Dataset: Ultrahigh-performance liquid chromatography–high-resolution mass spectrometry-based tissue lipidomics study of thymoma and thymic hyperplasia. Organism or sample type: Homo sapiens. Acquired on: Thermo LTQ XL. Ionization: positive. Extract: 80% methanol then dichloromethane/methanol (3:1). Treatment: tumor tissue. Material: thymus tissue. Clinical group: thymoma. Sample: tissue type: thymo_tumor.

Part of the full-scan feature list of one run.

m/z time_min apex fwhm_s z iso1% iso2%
802.631 13.47 1.0e5 27 1 32 -
530.346 13.49 1.5e4 84 - - -
841.648 13.51 3.1e4 29 1 25 6
111.091 13.51 2.1e4 66 - - -
773.652 13.52 1.1e5 21 - - -
633.628 13.52 8.1e4 27 - - -
116.143 13.52 4.3e4 121 - - -
125.107 13.54 2.0e4 66 - - -
528.512 13.56 5.5e4 72 - - -
840.646 13.58 7.3e4 26 - - -
104.070 13.59 3.2e4 129 - - -
634.631 13.61 2.5e4 29 1 18 -
324.216 13.61 2.0e4 53 - - -
805.677 13.66 1.6e4 22 1 43 -
121.122 13.68 1.3e5 8 - - -
171.149 13.70 4.4e4 130 - - -
274.274 13.70 3.5e4 122 - - -
614.571 13.73 5.1e4 11 1 30 -
799.668 13.80 1.3e5 17 - - -
302.305 13.80 1.7e4 77 - - -
818.589 13.81 1.0e5 49 - - -
586.540 13.86 1.5e5 12 1 26 4
716.617 13.88 4.6e4 16 1 46 10
683.499 13.88 4.2e4 12 1 47 8
829.676 13.88 2.3e4 20 - - -
1181.060 13.88 2.2e4 12 1 70 28
1186.015 13.88 1.7e4 12 1 78 -
667.525 13.90 1.2e5 12 1 33 7
824.651 13.91 1.5e5 12 1 32 9
800.652 13.91 1.1e5 22 1 46 -
614.561 13.91 1.0e5 10 1 9 -
384.346 13.91 8.9e4 28 - - -
762.599 13.91 8.5e4 11 1 39 11
358.367 13.91 3.7e4 63 - - -
480.307 13.91 2.4e4 12 1 20 -
824.614 13.94 4.5e4 12 1 51 -
633.484 13.94 2.9e4 12 1 37 -
617.510 13.96 1.1e5 12 1 31 6
806.604 13.98 9.6e4 11 1 37 10
556.543 13.99 2.1e4 41 - - -
803.660 13.99 1.5e4 15 - - -
892.675 14.01 1.6e4 12 1 55 -
132.101 14.02 1.5e5 25 - - -
624.628 14.04 1.2e5 9 1 30 7
330.336 14.04 3.2e4 87 - - -
704.556 14.06 1.6e4 10 1 38 -
780.589 14.07 1.2e5 9 1 43 4
1134.784 14.07 3.9e4 10 1 62 28
429.404 14.09 9.4e4 77 1 14 -
756.588 14.09 5.4e4 13 1 42 -
708.509 14.09 2.6e4 21 - - -
385.349 14.09 1.6e4 24 - - -
826.666 14.11 7.5e4 10 1 40 -
798.599 14.11 7.3e4 11 1 38 10
760.584 14.11 3.6e4 27 - - -
436.341 14.12 6.4e4 14 - - -
828.689 14.12 5.1e4 8 1 49 19
544.455 14.14 1.5e4 24 1 40 -
578.586 14.16 7.1e4 7 1 23 8
832.617 14.16 2.2e4 9 1 50 -
516.424 14.16 2.1e4 18 - - -
761.586 14.16 1.6e4 26 - - -
643.526 14.19 1.7e5 7 1 28 6
569.596 14.19 1.7e4 8 1 37 -
506.528 14.20 9.5e4 7 1 24 -
518.528 14.20 4.2e4 9 1 24 -
523.555 14.20 1.8e4 7 1 40 -
659.500 14.22 8.4e4 8 1 35 7
852.681 14.22 7.0e4 10 1 53 -
1170.106 14.22 2.6e4 6 1 74 35
1153.078 14.22 1.7e4 6 1 77 -
1193.072 14.22 1.5e4 5 1 58 23
688.606 14.24 1.6e4 9 1 55 -
814.570 14.25 2.0e4 7 - - -
732.590 14.25 1.6e4 10 1 60 -
814.809 14.25 1.5e4 10 - - -
835.663 14.27 1.4e5 9 1 45 12
814.649 14.27 7.2e4 6 1 28 -
814.754 14.27 4.1e4 8 1 25 -
196.746 14.27 1.9e4 14 - - -
813.919 14.27 1.7e4 8 1 43 61
883.644 14.28 4.6e4 11 1 50 14
825.659 14.28 2.2e4 9 2 93 -
203.674 14.28 1.5e4 11 - - -
813.357 14.28 1.5e4 5 2 120 -
203.424 14.30 3.3e4 10 2 20 -
819.652 14.30 2.1e4 11 1 26 -
851.636 14.30 2.1e4 8 1 58 -
813.427 14.30 1.8e4 6 2 50 -
203.549 14.30 1.7e4 8 - - -
813.614 14.31 6.6e4 9 1 49 14
813.768 14.31 6.5e4 7 1 54 15
813.595 14.31 5.7e4 7 1 29 -
558.559 14.31 5.2e4 14 1 36 11
813.785 14.31 5.2e4 9 1 38 -
813.585 14.31 4.5e4 9 1 37 -
813.541 14.31 3.1e4 10 1 48 -
814.781 14.31 2.7e4 7 - - -
813.559 14.31 2.2e4 10 1 67 22
814.821 14.31 1.9e4 6 - - -
813.567 14.33 3.2e4 9 1 59 15
813.436 14.33 1.6e4 8 2 85 -
818.650 14.34 1.3e5 11 - - -
814.647 14.34 4.2e4 4 - - -
269.303 14.34 3.2e4 11 - - -
813.798 14.34 2.9e4 10 - - -
787.617 14.34 1.7e4 12 - - -
273.493 14.34 1.6e4 14 - - -
787.737 14.34 1.5e4 5 1 52 -
813.761 14.36 4.9e4 3 - - -
826.674 14.36 3.1e4 8 1 43 -
787.603 14.36 2.5e4 5 1 69 -
787.743 14.36 2.3e4 8 1 56 -
495.523 14.37 3.7e4 6 1 36 -
583.612 14.37 3.2e4 5 1 36 -
196.740 14.37 2.2e4 5 - - -
918.690 14.37 2.2e4 10 1 65 29
595.612 14.39 1.7e5 14 1 36 -
946.715 14.39 5.4e4 6 1 55 18
866.660 14.39 4.5e4 6 1 48 -
688.586 14.39 3.6e4 7 1 39 -
813.744 14.39 2.4e4 4 - - -
857.628 14.39 1.8e4 6 1 42 -
1178.151 14.39 1.7e4 6 1 67 39
870.618 14.39 1.5e4 19 1 46 -
809.648 14.41 3.1e4 8 1 50 -
196.742 14.41 2.6e4 23 - - -
639.638 14.41 2.3e4 6 1 39 -
668.592 14.41 2.1e4 6 1 59 -
621.626 14.41 1.7e4 15 - - -
690.602 14.42 1.0e5 7 - - -
628.601 14.42 3.6e4 7 1 47 -
1150.116 14.42 3.1e4 7 1 70 -
830.659 14.42 2.3e4 9 1 44 -
878.697 14.44 2.4e4 14 - - -
283.741 14.44 2.2e4 27 - - -
982.001 14.44 2.2e4 5 1 55 30
1196.120 14.44 1.5e4 6 1 68 -
669.540 14.45 6.0e4 7 1 41 -
1151.064 14.45 2.0e4 5 1 63 -
628.595 14.45 1.6e4 8 - - -
1054.059 14.45 1.6e4 10 1 84 38
198.631 14.45 1.5e4 10 - - -
868.677 14.47 1.2e5 10 1 49 17
665.652 14.47 4.6e4 7 1 55 -
1168.091 14.47 3.7e4 6 1 75 35
685.514 14.47 3.2e4 7 1 40 -
913.707 14.47 2.4e4 6 - - -
940.735 14.47 1.7e4 6 1 65 -
672.590 14.47 1.7e4 8 1 46 -
564.569 14.48 2.6e4 9 1 38 -
912.704 14.48 2.3e4 7 - - -
196.743 14.48 2.1e4 20 - - -
544.455 14.48 1.7e4 36 - - -
632.606 14.48 1.6e4 19 1 56 -
504.494 14.50 2.9e4 7 1 50 -
1199.206 14.50 1.5e4 16 - - -
698.252 14.51 3.0e4 28 1 50 29
850.628 14.53 3.9e4 7 1 55 19
648.590 14.53 3.8e4 7 1 42 -
550.564 14.53 1.7e4 5 1 40 -
626.570 14.53 1.5e4 8 1 59 -
1060.048 14.54 2.8e4 11 1 80 -
902.696 14.54 2.4e4 7 1 47 -
680.580 14.56 1.7e4 8 1 32 -
832.660 14.57 4.2e4 7 1 51 12
855.736 14.57 3.0e4 7 1 57 -
792.664 14.57 2.5e4 7 - - -
824.614 14.59 1.1e5 7 1 46 7
803.794 14.59 1.1e5 12 1 49 12
594.591 14.59 4.5e4 6 1 32 -
292.299 14.59 3.5e4 14 1 14 -
639.649 14.59 3.1e4 7 1 36 -
792.669 14.59 2.4e4 22 - - -
508.543 14.59 1.6e4 8 1 27 -
556.544 14.61 1.5e5 10 1 32 -
583.612 14.61 7.4e4 6 1 36 -
661.659 14.61 6.4e4 14 1 44 -
551.549 14.61 2.5e4 7 1 36 -
642.588 14.61 2.2e4 8 1 37 -
691.681 14.61 2.0e4 7 1 41 -
1011.038 14.61 1.6e4 7 - - -
1036.049 14.62 6.6e4 9 1 85 -
523.554 14.62 4.2e4 7 1 29 -
522.595 14.62 2.4e4 19 1 34 -
646.622 14.62 2.2e4 4 1 53 -
1174.194 14.62 1.9e4 10 - - -
935.741 14.62 1.6e4 10 1 69 -
766.653 14.64 4.1e4 12 - - -
894.692 14.64 2.8e4 14 1 58 -
718.633 14.65 1.6e5 6 1 32 7
826.629 14.65 3.3e4 7 1 46 -
794.684 14.65 3.2e4 12 1 46 16
876.680 14.65 2.3e4 9 1 57 -
695.556 14.65 1.6e4 7 - - -
872.634 14.67 6.7e4 10 1 46 14
1062.064 14.67 5.1e4 9 1 81 -
660.638 14.67 2.5e4 30 1 63 -
1173.190 14.67 2.5e4 8 - - -
758.567 14.67 1.6e4 62 - - -
611.634 14.68 7.3e4 21 - - -
575.586 14.68 3.2e4 8 1 35 -
637.660 14.68 1.9e4 10 - - -
767.656 14.68 1.8e4 13 - - -
550.626 14.68 1.6e4 30 - - -
586.551 14.68 1.5e4 8 - - -
1064.080 14.70 8.8e4 8 1 72 25
789.682 14.70 4.2e4 7 1 55 -
820.699 14.70 1.9e4 12 1 57 -
793.672 14.70 1.5e4 12 - - -
827.698 14.71 1.4e5 8 1 45 10
666.637 14.71 4.9e4 6 1 43 -
679.670 14.71 1.7e4 11 1 45 -
860.268 14.71 1.5e4 7 - - -
803.671 14.75 6.5e4 5 1 23 7
577.601 14.75 5.5e4 9 1 32 -
674.605 14.75 2.3e4 9 - - -
648.590 14.76 2.0e4 9 1 53 -
584.574 14.76 1.9e4 9 - - -
833.708 14.78 4.4e4 7 1 41 16
608.596 14.78 2.4e4 6 1 44 -
664.621 14.79 1.8e4 8 1 36 -
828.683 14.81 1.3e5 7 1 33 10
776.650 14.81 4.6e4 7 1 41 -
904.712 14.81 4.0e4 9 1 62 16
716.616 14.81 2.1e4 7 1 68 -
852.682 14.83 1.5e5 7 1 44 -
634.612 14.83 1.2e5 7 1 27 5
598.575 14.83 7.4e4 10 1 21 6
330.336 14.83 2.4e4 37 - - -
619.525 14.84 7.6e4 7 1 27 6
786.598 14.84 2.3e4 23 - - -
579.532 14.84 1.8e4 7 1 39 -
667.506 14.84 1.5e4 7 - - -
834.635 14.86 1.2e5 6 1 44 11
254.284 14.86 5.3e4 8 1 16 -
535.554 14.86 3.3e4 10 1 27 -
656.580 14.87 4.1e4 13 1 31 -
826.628 14.87 2.0e4 6 - - -
784.619 14.87 2.0e4 9 1 48 -
831.691 14.87 1.8e4 10 1 43 -
854.697 14.89 1.2e5 7 1 46 13
645.541 14.89 8.2e4 7 1 30 7
758.604 14.89 5.7e4 8 1 44 10
680.478 14.89 5.4e4 16 1 41 9
661.514 14.89 2.6e4 6 1 29 -
269.226 14.91 8.9e4 7 1 14 -
808.618 14.91 2.0e4 8 1 44 -
788.614 14.91 1.7e4 11 1 65 -
671.555 14.91 1.6e4 11 1 37 -
677.690 14.92 3.8e4 6 1 47 -
694.633 14.94 1.6e5 7 1 31 6
1136.799 14.94 3.0e4 7 1 70 21
580.601 14.94 1.9e4 6 1 34 -
935.741 14.94 1.7e4 10 1 73 25
798.680 14.95 7.6e4 6 1 41 6
692.617 14.95 6.0e4 8 1 39 -
708.509 14.95 4.9e4 35 1 42 -
684.611 14.95 2.8e4 13 - - -
651.674 14.95 2.4e4 5 1 36 -
810.634 14.95 1.6e4 7 1 35 -
606.617 14.97 1.7e5 5 1 23 5
870.693 14.99 1.2e5 8 1 43 12
920.707 14.99 4.0e4 7 1 65 16
623.644 15.02 1.1e5 9 1 35 6
880.712 15.02 2.7e4 8 1 52 17
818.660 15.02 2.2e4 7 1 49 26
630.618 15.04 1.5e5 7 1 38 8
670.609 15.04 1.4e5 6 1 38 8
772.272 15.04 1.2e5 10 1 62 -
534.559 15.04 4.0e4 6 1 40 -
686.582 15.04 1.8e4 6 - - -
775.269 15.04 1.8e4 12 - - -
974.746 15.05 5.4e4 7 1 54 23
894.692 15.05 5.1e4 6 1 55 -
577.601 15.05 4.1e4 7 1 40 -
196.741 15.05 1.7e4 9 - - -
586.590 15.07 3.4e4 8 1 38 -
648.655 15.07 2.6e4 7 - - -
648.603 15.07 2.3e4 8 1 57 -
591.581 15.08 1.0e5 6 1 31 5
648.608 15.08 3.0e4 7 1 43 -
674.642 15.08 2.9e4 7 1 38 -
896.707 15.08 2.7e4 8 1 44 -
667.669 15.10 7.1e4 6 1 38 10
837.678 15.10 3.7e4 7 1 39 -
885.660 15.10 2.9e4 8 1 41 -
1180.163 15.10 2.7e4 7 1 88 49
828.689 15.10 2.0e4 7 - - -
1154.149 15.10 1.8e4 7 1 86 42
196.743 15.10 1.7e4 4 - - -
611.644 15.11 1.2e5 6 1 32 7
565.565 15.11 1.2e5 6 1 26 -
523.555 15.11 1.1e5 6 1 22 -
815.729 15.11 2.7e4 9 - - -
604.600 15.11 1.7e4 7 - - -
831.824 15.11 1.6e4 8 1 65 -
779.793 15.11 1.6e4 6 1 58 -
816.665 15.11 1.5e4 7 - - -
266.284 15.13 1.0e5 7 1 13 -
1038.065 15.13 6.5e4 7 1 70 28
196.746 15.13 1.5e4 6 - - -
575.585 15.14 4.4e4 8 1 43 -
1090.095 15.14 3.0e4 8 1 107 -
660.638 15.14 2.0e4 11 1 47 -
663.675 15.16 1.2e5 11 1 38 -
828.644 15.16 5.6e4 7 1 55 15
665.690 15.16 3.6e4 10 1 47 -
294.315 15.16 2.4e4 10 - - -
592.600 15.18 3.0e4 9 1 36 -
838.710 15.19 2.2e4 6 1 51 -
676.621 15.19 1.7e4 7 - - -
802.631 15.21 1.5e5 7 1 44 9
907.258 15.21 8.3e4 6 1 65 31
906.257 15.21 7.8e4 6 - - -
674.653 15.21 2.0e4 9 1 43 -
852.644 15.21 1.9e4 8 1 67 -
536.436 15.21 1.6e4 8 1 40 -
584.574 15.22 3.4e4 10 1 32 -
559.554 15.24 1.0e5 6 1 31 5
578.595 15.24 1.5e4 8 1 33 -
650.643 15.25 4.5e4 11 1 56 12
794.684 15.25 2.6e4 12 - - -
1092.111 15.25 2.4e4 6 1 85 33
532.526 15.25 2.2e4 4 1 46 -
534.558 15.29 1.2e5 4 1 35 -
577.601 15.29 7.7e4 7 1 23 7
874.651 15.29 5.5e4 10 1 41 14
586.590 15.29 5.1e4 9 1 38 9
311.013 15.29 3.6e4 119 - - -
596.596 15.30 4.1e4 57 - - -
817.714 15.30 3.4e4 6 1 36 -
830.698 15.32 1.2e5 7 1 39 10
906.728 15.32 2.6e4 7 1 51 19
662.642 15.32 1.8e4 14 1 45 -
689.689 15.32 1.5e4 15 1 49 -
906.773 15.34 1.5e4 18 1 58 -
829.713 15.35 5.4e4 8 - - -
856.712 15.35 4.6e4 7 1 54 14
932.788 15.35 3.3e4 15 - - -
668.653 15.35 1.7e4 10 1 34 -
681.684 15.35 1.5e4 7 1 46 -
934.804 15.35 1.5e4 21 1 58 -
930.772 15.35 1.5e4 15 1 64 -
636.628 15.37 1.5e5 6 1 28 4
880.713 15.37 8.8e4 6 1 42 9
804.681 15.37 2.2e4 7 1 55 -
904.757 15.37 1.8e4 20 - - -
591.580 15.37 1.5e4 6 - - -
647.556 15.40 4.4e4 8 1 33 -
724.525 15.40 4.3e4 8 1 42 -
624.627 15.40 3.4e4 29 1 43 -
694.632 15.40 3.1e4 7 1 38 -
933.791 15.40 1.8e4 21 - - -
1005.796 15.40 1.6e4 9 1 64 -
670.633 15.42 1.6e5 7 1 32 5
668.617 15.42 5.2e4 7 1 40 -
565.565 15.42 1.7e4 7 1 38 -
760.642 15.42 1.6e4 24 1 48 -
914.778 15.43 3.1e4 35 1 60 -
546.559 15.43 2.6e4 8 1 38 -
750.540 15.43 1.5e4 9 1 44 -
684.612 15.45 4.9e4 13 1 36 -
177.033 15.47 9.4e4 125 - - -
634.649 15.48 1.4e5 7 1 29 5
840.685 15.48 1.2e5 5 1 49 12
712.643 15.48 4.0e4 11 1 45 11
940.793 15.48 1.7e4 14 1 55 -
103.111 15.50 9.3e4 64 1 4 -
679.705 15.50 2.2e4 8 1 48 -
144.101 15.50 2.1e4 73 - - -
608.632 15.50 2.0e4 6 1 29 -
898.724 15.50 1.8e4 14 1 60 15
874.321 15.50 1.6e4 9 1 70 54
872.708 15.52 4.0e4 10 1 50 16
738.658 15.52 2.0e4 13 1 53 -
145.169 15.53 5.2e4 61 - - -
710.627 15.53 2.6e4 11 - - -
846.692 15.53 2.0e4 8 1 49 17
1047.843 15.53 1.7e4 8 1 62 -
736.643 15.55 3.7e4 9 1 42 -
269.226 15.55 3.7e4 6 - - -
833.841 15.55 3.5e4 7 1 45 -
764.674 15.55 3.1e4 7 1 38 -
676.658 15.57 5.2e4 7 1 39 -
588.606 15.57 2.5e4 6 1 48 -
614.621 15.58 2.8e4 6 - - -
981.276 15.58 2.4e4 5 1 66 47
980.275 15.58 2.3e4 6 - - -
533.538 15.58 1.5e4 18 - - -
744.652 15.60 8.6e4 14 1 39 9
843.729 15.60 5.1e4 7 1 47 15
695.701 15.62 8.0e4 6 1 43 9
294.279 15.62 3.4e4 8 1 17 -
788.674 15.62 2.8e4 21 1 41 -
762.658 15.62 2.5e4 16 1 42 -
672.624 15.62 2.2e4 6 1 37 -
1052.800 15.62 1.7e4 7 1 77 -
1005.797 15.63 8.9e4 7 1 56 20
1031.812 15.63 3.9e4 10 1 58 -
